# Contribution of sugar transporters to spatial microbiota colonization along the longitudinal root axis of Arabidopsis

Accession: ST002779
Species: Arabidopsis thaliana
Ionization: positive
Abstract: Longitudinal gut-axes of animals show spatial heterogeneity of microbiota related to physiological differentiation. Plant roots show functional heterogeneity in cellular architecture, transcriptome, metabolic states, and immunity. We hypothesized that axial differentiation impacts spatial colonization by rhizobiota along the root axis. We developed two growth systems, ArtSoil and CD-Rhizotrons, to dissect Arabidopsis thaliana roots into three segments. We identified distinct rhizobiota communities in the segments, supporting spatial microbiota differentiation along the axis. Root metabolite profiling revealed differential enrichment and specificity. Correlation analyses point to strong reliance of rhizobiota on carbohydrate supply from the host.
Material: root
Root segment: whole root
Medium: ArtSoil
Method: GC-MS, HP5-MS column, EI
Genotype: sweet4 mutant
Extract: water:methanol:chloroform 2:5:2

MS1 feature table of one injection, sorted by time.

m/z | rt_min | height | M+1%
234.1 | 14.91 | 4.3e3 | -
186.1 | 14.91 | 4.0e3 | -
268.1 | 14.91 | 3.7e3 | -
172.1 | 14.91 | 3.7e3 | -
292.1 | 14.91 | 3.2e3 | -
102.0 | 14.91 | 3.2e3 | -
376.2 | 14.91 | 3.2e3 | -
116.0 | 14.91 | 3.2e3 | -
274.1 | 14.91 | 3.1e3 | -
175.0 | 14.91 | 3.0e3 | -
83.0 | 14.91 | 3.0e3 | -
337.1 | 14.91 | 2.9e3 | -
300.1 | 14.91 | 2.9e3 | -
246.1 | 14.91 | 2.9e3 | -
169.0 | 14.91 | 2.8e3 | -
173.0 | 14.91 | 2.5e3 | -
216.1 | 14.91 | 2.3e3 | -
269.1 | 14.91 | 2.3e3 | -
279.1 | 14.91 | 2.1e3 | -
259.1 | 14.91 | 1.7e3 | -
365.1 | 14.91 | 1.7e3 | 31
304.1 | 14.91 | 1.7e3 | -
178.0 | 14.91 | 1.6e3 | -
192.9 | 14.91 | 1.5e3 | -
342.1 | 14.91 | 1.5e3 | -
347.1 | 14.91 | 1.5e3 | -
377.2 | 14.91 | 1.4e3 | 32
262.1 | 14.91 | 1.3e3 | -
306.1 | 14.91 | 3.6e3 | -
302.1 | 14.91 | 2.1e3 | -
374.1 | 14.91 | 1.4e3 | 40
187.0 | 14.91 | 1.5e3 | -
202.1 | 14.92 | 5.1e3 | -
328.1 | 14.93 | 2.7e3 | 32
280.1 | 14.95 | 6.6e3 | -
179.0 | 14.95 | 4.0e3 | -
354.1 | 14.95 | 1.7e3 | -
382.1 | 14.95 | 1.4e3 | 32
390.2 | 14.96 | 2.8e3 | -
246.0 | 14.96 | 2.1e3 | -
315.1 | 14.96 | 1.6e3 | -
245.1 | 14.97 | 4.8e3 | -
299.2 | 14.97 | 2.0e3 | -
244.1 | 15.01 | 1.2e4 | -
205.1 | 15.01 | 1.2e4 | 21
319.2 | 15.02 | 5.6e3 | 36
307.1 | 15.02 | 1.5e3 | -
175.0 | 15.06 | 1.6e3 | -
462.2 | 15.06 | 1.9e3 | 49
363.1 | 15.06 | 1.4e3 | -
346.1 | 15.07 | 1.9e3 | -
330.0 | 15.07 | 1.3e3 | -
229.0 | 15.07 | 2.0e3 | -
231.0 | 15.07 | 1.8e3 | -
143.0 | 15.07 | 3.4e3 | -
160.0 | 15.07 | 2.8e3 | -
319.1 | 15.08 | 3.6e3 | 30
307.1 | 15.08 | 1.4e3 | 32
333.1 | 15.08 | 9.1e3 | -
331.1 | 15.08 | 2.2e3 | -
232.0 | 15.08 | 1.3e3 | -
334.1 | 15.09 | 4.1e3 | 37
259.0 | 15.09 | 2.0e3 | -
215.0 | 15.09 | 2.0e3 | -
205.1 | 15.09 | 9.3e3 | 25
117.0 | 15.09 | 8.0e3 | -
221.0 | 15.09 | 2.5e3 | -
303.0 | 15.09 | 1.5e3 | -
258.0 | 15.09 | 1.4e3 | -
449.1 | 15.09 | 1.3e3 | -
359.1 | 15.09 | 3.0e3 | -
345.1 | 15.09 | 2.1e3 | -
361.1 | 15.09 | 2.1e3 | -
360.1 | 15.09 | 1.6e3 | -
304.1 | 15.09 | 1.5e3 | -
260.0 | 15.09 | 1.5e3 | -
450.2 | 15.10 | 2.0e3 | -
304.0 | 15.10 | 1.7e3 | -
281.0 | 15.13 | 2.6e3 | -
66.9 | 15.15 | 2.0e3 | -
362.1 | 15.17 | 1.3e3 | -
361.1 | 15.17 | 3.1e3 | -
169.1 | 15.17 | 1.6e3 | -
243.0 | 15.17 | 1.4e3 | -
219.0 | 15.17 | 2.2e3 | -
319.1 | 15.19 | 1.8e3 | -
333.1 | 15.21 | 1.5e3 | -
229.0 | 15.23 | 1.5e3 | -
246.1 | 15.28 | 2.4e3 | -
227.1 | 15.28 | 3.4e3 | 27
353.1 | 15.28 | 1.6e3 | 28
333.1 | 15.32 | 3.5e3 | 29
319.1 | 15.32 | 3.1e3 | -
292.1 | 15.32 | 2.6e3 | -
66.9 | 15.33 | 2.4e3 | -
169.0 | 15.33 | 2.2e3 | -
361.1 | 15.33 | 3.6e3 | 34
244.0 | 15.33 | 1.4e3 | -
129.0 | 15.33 | 7.7e3 | -
189.0 | 15.33 | 7.5e3 | -
